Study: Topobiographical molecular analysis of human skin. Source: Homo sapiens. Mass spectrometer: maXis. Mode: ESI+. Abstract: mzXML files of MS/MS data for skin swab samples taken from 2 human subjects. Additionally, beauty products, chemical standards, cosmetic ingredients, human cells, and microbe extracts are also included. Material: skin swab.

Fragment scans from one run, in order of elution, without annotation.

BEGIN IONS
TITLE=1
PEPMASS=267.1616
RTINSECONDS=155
94.074 41
121.065 34
135.077 43
137.097 34
154.998 39
159.983 36
175.103 41
188.013 36
191.071 55
203.146 84
205.084 34
207.102 34
210.117 38
213.111 39
214.119 36
221.152 34
227.018 48
229.020 100
231.127 29
243.085 38
245.038 46
247.018 59
249.113 23
249.147 77
265.031 34
265.100 59
265.138 80
END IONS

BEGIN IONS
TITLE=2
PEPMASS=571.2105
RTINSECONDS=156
111.046 10
119.954 11
137.055 9
140.042 9
153.053 14
181.051 100
182.052 26
202.066 11
221.119 10
230.114 9
231.113 11
237.008 11
250.068 10
283.155 16
284.164 9
291.112 9
295.117 11
296.123 10
297.130 10
301.101 14
319.114 20
325.087 10
337.125 9
342.144 9
343.106 36
372.165 9
391.165 10
569.196 22
END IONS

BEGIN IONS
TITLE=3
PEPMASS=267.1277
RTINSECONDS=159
103.054 2
115.055 5
116.061 2
128.062 6
129.070 3
141.070 4
144.057 5
145.065 2
156.054 2
159.079 2
161.059 2
187.076 4
189.089 3
205.085 2
219.102 5
221.117 3
231.100 3
249.112 100
250.115 19
265.141 6
END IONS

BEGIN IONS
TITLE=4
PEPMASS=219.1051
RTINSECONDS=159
115.054 26
115.082 8
116.065 14
117.069 14
127.055 14
128.061 28
129.072 7
131.045 8
132.061 8
133.104 8
137.100 8
141.070 24
143.057 10
145.063 22
147.075 8
150.065 8
157.066 31
159.081 12
161.102 7
169.062 15
170.078 8
174.065 14
175.077 8
183.101 11
189.091 75
201.093 27
202.193 9
219.102 100
END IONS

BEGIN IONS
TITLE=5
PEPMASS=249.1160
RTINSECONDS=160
103.054 3
115.055 8
116.061 6
128.061 7
129.072 4
131.086 4
139.076 4
141.070 4
144.056 5
146.072 3
147.082 4
155.061 4
157.065 6
159.081 7
161.096 4
187.075 14
189.089 11
195.102 3
199.078 3
204.079 8
216.078 4
219.099 6
221.116 4
231.100 7
233.120 4
234.091 4
247.092 4
249.113 100
END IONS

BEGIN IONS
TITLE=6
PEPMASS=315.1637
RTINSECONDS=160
105.032 27
111.042 9
116.061 7
128.059 7
129.068 11
131.048 10
132.057 7
141.069 7
149.062 18
151.038 13
161.093 11
166.072 7
169.099 7
185.098 12
194.075 7
211.075 46
221.128 9
225.091 13
236.081 8
237.092 19
238.087 10
241.085 11
277.124 12
279.138 100
280.142 42
281.145 11
295.135 21
297.149 20
END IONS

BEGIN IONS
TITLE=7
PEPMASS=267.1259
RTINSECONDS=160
102.045 4
105.068 3
109.100 4
115.055 9
116.060 9
128.060 8
129.070 5
131.086 4
133.062 4
141.070 4
142.075 5
143.107 4
144.058 6
146.038 5
157.067 5
165.098 4
171.078 6
173.057 8
187.076 8
189.086 5
204.078 6
213.131 4
219.103 4
221.077 5
237.113 4
249.112 100
249.150 5
250.116 15
END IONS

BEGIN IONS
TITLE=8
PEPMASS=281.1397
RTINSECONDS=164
91.055 31
109.063 32
121.024 32
123.045 42
135.084 39
148.082 31
149.023 32
149.807 39
151.073 31
161.061 32
165.090 42
175.043 34
185.051 31
186.075 39
190.094 40
195.104 37
241.145 31
247.101 35
247.197 31
247.239 34
251.124 84
261.107 31
265.141 50
266.029 39
271.177 35
278.049 37
279.122 37
279.152 100
END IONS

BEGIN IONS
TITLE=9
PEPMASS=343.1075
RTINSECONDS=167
95.048 3
97.029 3
105.032 4
108.020 4
109.036 3
127.037 4
137.013 3
140.049 3
153.057 3
163.074 10
171.073 3
180.781 3
181.050 100
182.052 14
191.087 3
199.061 9
201.061 3
223.205 3
232.130 3
259.173 3
289.134 4
305.189 3
307.071 3
325.088 17
325.165 3
326.094 4
341.192 5
343.108 5
END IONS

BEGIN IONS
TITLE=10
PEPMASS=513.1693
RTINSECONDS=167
115.990 6
122.038 7
123.051 7
137.059 14
138.062 6
140.048 9
153.057 12
155.040 7
156.068 7
181.050 100
182.054 14
183.058 8
199.060 10
251.121 16
269.072 6
280.005 6
283.150 12
325.096 20
335.174 6
343.103 18
344.105 15
366.050 6
366.130 6
375.128 7
415.024 6
432.118 9
443.186 7
481.293 6
END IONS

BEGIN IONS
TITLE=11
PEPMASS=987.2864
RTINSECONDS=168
127.035 4
153.054 4
181.049 8
182.052 7
183.054 5
207.111 5
245.054 4
285.142 5
291.030 8
304.086 4
307.071 4
313.096 4
343.106 10
344.112 6
351.105 4
365.084 4
447.154 4
474.119 4
485.154 4
491.138 6
495.218 4
502.127 4
505.131 100
506.135 34
507.139 8
538.053 4
563.183 4
631.199 4
END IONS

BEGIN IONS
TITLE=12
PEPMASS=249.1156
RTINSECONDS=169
91.053 5
115.054 7
116.063 7
128.061 7
129.067 7
131.000 3
144.058 4
155.059 5
156.054 3
159.079 4
160.050 3
163.068 3
171.082 6
173.060 3
179.000 3
187.075 11
189.092 6
202.060 3
204.072 3
205.088 3
209.167 3
217.066 3
217.093 3
221.115 4
231.102 7
244.102 3
247.099 4
249.112 100
END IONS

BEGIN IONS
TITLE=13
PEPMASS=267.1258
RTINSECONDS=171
99.045 10
113.056 8
115.054 10
117.052 9
121.066 10
127.074 17
131.088 15
141.073 10
144.058 16
149.096 11
153.091 9
163.081 9
176.041 10
187.074 15
189.124 11
191.108 17
204.072 14
207.100 9
221.118 14
226.063 10
231.092 9
232.093 9
249.113 100
249.162 11
250.118 23
253.102 9
265.107 19
265.141 47
END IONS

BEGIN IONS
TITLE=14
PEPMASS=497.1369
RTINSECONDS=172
125.058 5
131.041 5
140.048 6
149.056 5
153.056 7
157.082 5
181.050 100
182.051 16
183.057 5
199.060 12
225.094 5
238.102 6
267.154 12
270.098 5
279.143 7
285.119 5
291.078 5
325.092 10
335.072 7
337.102 14
343.105 20
344.104 8
347.110 7
358.674 5
372.154 8
379.113 5
417.180 5
481.136 8
END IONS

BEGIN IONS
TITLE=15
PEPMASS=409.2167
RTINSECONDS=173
105.068 8
114.028 8
131.039 12
143.071 8
147.033 13
149.047 10
153.054 8
167.061 8
175.065 18
189.130 8
201.075 14
219.092 27
247.086 100
248.090 21
249.103 10
251.060 8
255.086 8
260.096 8
265.096 30
267.098 8
325.666 9
363.205 18
364.215 10
373.225 10
377.220 8
381.163 8
389.162 12
407.214 11
END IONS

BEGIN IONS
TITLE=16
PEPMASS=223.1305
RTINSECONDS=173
89.063 5
100.051 4
107.071 11
123.018 3
127.111 4
134.969 4
138.035 4
145.105 4
145.124 3
157.055 4
163.071 4
163.133 100
164.135 10
182.108 13
185.116 4
189.086 4
193.079 3
201.079 3
203.073 4
205.120 7
207.135 3
209.202 5
213.096 3
214.125 4
216.113 4
219.093 3
221.144 4
223.128 27
END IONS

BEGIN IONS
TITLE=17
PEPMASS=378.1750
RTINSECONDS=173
100.970 9
104.966 9
113.005 10
116.964 17
125.977 9
128.999 21
132.954 11
141.999 9
142.957 9
147.008 18
150.968 9
189.018 12
191.035 16
208.038 9
209.048 9
215.038 10
217.053 12
218.050 13
223.102 9
235.063 61
236.068 17
248.066 13
287.099 10
288.107 10
332.147 10
334.145 20
376.173 17
378.170 100
END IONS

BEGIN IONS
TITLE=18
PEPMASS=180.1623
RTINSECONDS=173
89.059 6
100.989 4
101.046 3
101.096 17
107.069 66
108.072 5
113.037 3
119.054 9
126.044 14
127.009 5
128.059 9
129.020 5
132.062 14
134.108 3
140.053 4
145.017 10
145.120 6
149.052 4
154.075 39
157.051 5
160.091 5
163.026 9
163.133 100
163.164 3
164.136 11
169.105 3
175.065 9
176.107 4
END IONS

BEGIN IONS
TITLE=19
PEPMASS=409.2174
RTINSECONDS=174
111.011 12
131.038 9
132.044 7
147.034 21
149.050 20
157.052 10
167.057 8
185.114 14
186.126 7
217.052 7
219.091 10
227.166 7
229.737 7
230.080 7
234.182 8
236.069 8
242.081 7
247.086 100
248.089 18
249.113 12
256.105 8
265.097 16
288.111 7
359.175 7
363.208 9
364.215 13
395.379 8
409.222 9
END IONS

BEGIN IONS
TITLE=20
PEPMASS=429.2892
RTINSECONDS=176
94.041 4
125.095 4
145.090 5
151.073 4
164.894 4
181.050 6
185.117 11
209.118 4
249.145 4
251.149 4
265.040 4
266.138 4
267.108 4
267.156 100
267.207 5
268.162 16
269.160 6
272.094 4
275.093 4
301.094 5
302.088 4
322.106 5
333.081 4
367.139 4
375.217 5
383.173 5
409.220 4
427.140 6
END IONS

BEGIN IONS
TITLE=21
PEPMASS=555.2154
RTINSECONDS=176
105.072 9
108.050 8
133.026 8
161.094 8
163.079 8
181.049 100
182.053 9
199.062 14
213.113 14
221.125 8
230.089 8
245.065 8
267.156 10
274.157 8
291.122 12
301.134 9
303.116 11
304.139 9
309.172 17
315.073 9
325.097 8
343.103 32
353.198 8
395.063 9
397.122 9
435.199 8
472.168 8
500.306 8
END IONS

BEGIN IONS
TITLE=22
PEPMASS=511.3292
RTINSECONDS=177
123.042 6
128.061 4
155.070 4
169.055 4
181.051 20
187.071 5
191.063 6
194.117 5
195.074 4
199.062 6
247.093 6
265.145 5
267.157 100
268.163 23
269.164 11
270.212 4
271.059 5
285.127 4
301.070 5
301.132 5
303.095 4
313.108 6
323.081 5
325.096 8
327.164 5
343.285 5
346.110 5
509.303 4
END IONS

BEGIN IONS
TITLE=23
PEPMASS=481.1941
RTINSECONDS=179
94.042 6
122.034 7
137.060 100
138.063 17
149.053 6
183.079 8
219.072 9
220.053 6
221.063 9
222.068 9
229.057 7
237.090 11
265.088 11
269.082 8
277.088 7
283.098 6
285.111 22
295.098 8
297.110 32
299.078 9
310.117 7
313.091 7
321.135 10
327.092 6
421.163 17
422.171 8
433.165 18
445.169 7
END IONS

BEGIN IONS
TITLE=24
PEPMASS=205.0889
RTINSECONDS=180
102.047 31
103.050 9
115.055 62
116.058 9
117.070 35
120.050 9
128.063 9
132.051 11
137.132 9
143.002 18
145.065 77
147.077 9
155.059 12
159.082 9
163.078 11
163.939 9
165.087 10
171.090 9
173.059 100
174.064 16
177.129 9
179.070 9
184.114 11
190.062 93
191.064 14
201.077 13
203.064 9
205.088 41
END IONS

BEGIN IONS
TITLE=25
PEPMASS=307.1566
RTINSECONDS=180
123.082 5
134.035 5
145.045 4
157.104 4
161.056 4
163.078 5
166.083 5
181.060 5
183.039 5
183.122 4
190.107 5
192.086 4
200.005 4
211.075 4
212.878 6
217.049 4
217.096 4
221.110 4
231.089 5
235.101 5
247.087 5
252.065 4
263.110 6
265.008 4
292.130 5
305.053 4
305.140 4
307.153 100
END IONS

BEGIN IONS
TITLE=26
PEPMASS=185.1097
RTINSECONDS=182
107.087 74
121.105 70
123.079 67
125.059 78
127.095 85
131.082 74
138.095 78
163.942 63
170.055 70
183.101 100
END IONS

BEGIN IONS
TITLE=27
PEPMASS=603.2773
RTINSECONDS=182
189.038 2
209.049 11
227.059 19
228.062 2
245.069 15
246.073 3
263.081 15
415.163 100
416.166 22
417.167 4
433.173 6
434.176 3
END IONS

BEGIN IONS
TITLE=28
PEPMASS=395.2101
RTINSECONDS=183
105.005 32
109.065 32
141.055 30
149.066 41
167.073 30
168.111 30
181.086 30
189.120 32
193.123 30
205.093 35
205.127 30
247.125 32
261.145 33
263.073 30
263.157 32
283.121 44
293.103 32
297.839 40
299.117 38
303.077 30
309.158 32
311.076 33
332.682 46
353.097 32
361.246 32
392.688 30
393.187 100
393.265 27
END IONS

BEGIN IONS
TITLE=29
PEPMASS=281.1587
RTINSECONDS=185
91.057 18
107.050 100
108.056 17
109.096 15
121.061 25
122.074 17
127.151 15
131.055 15
133.065 82
133.086 15
134.065 15
137.095 16
145.061 15
146.105 16
147.080 37
149.134 15
155.109 29
161.099 30
167.971 16
173.034 19
183.102 31
184.138 15
186.145 18
187.113 58
215.115 17
236.179 22
265.155 17
268.098 39
END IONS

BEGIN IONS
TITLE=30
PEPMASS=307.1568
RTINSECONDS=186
99.043 7
109.034 11
123.983 7
132.033 7
151.036 7
156.032 7
165.080 7
177.090 9
181.053 14
184.859 8
223.075 8
229.149 8
231.185 7
245.082 8
247.083 6
247.122 11
249.118 8
249.144 5
251.151 7
258.066 7
271.095 7
289.145 7
305.135 13
307.154 100
END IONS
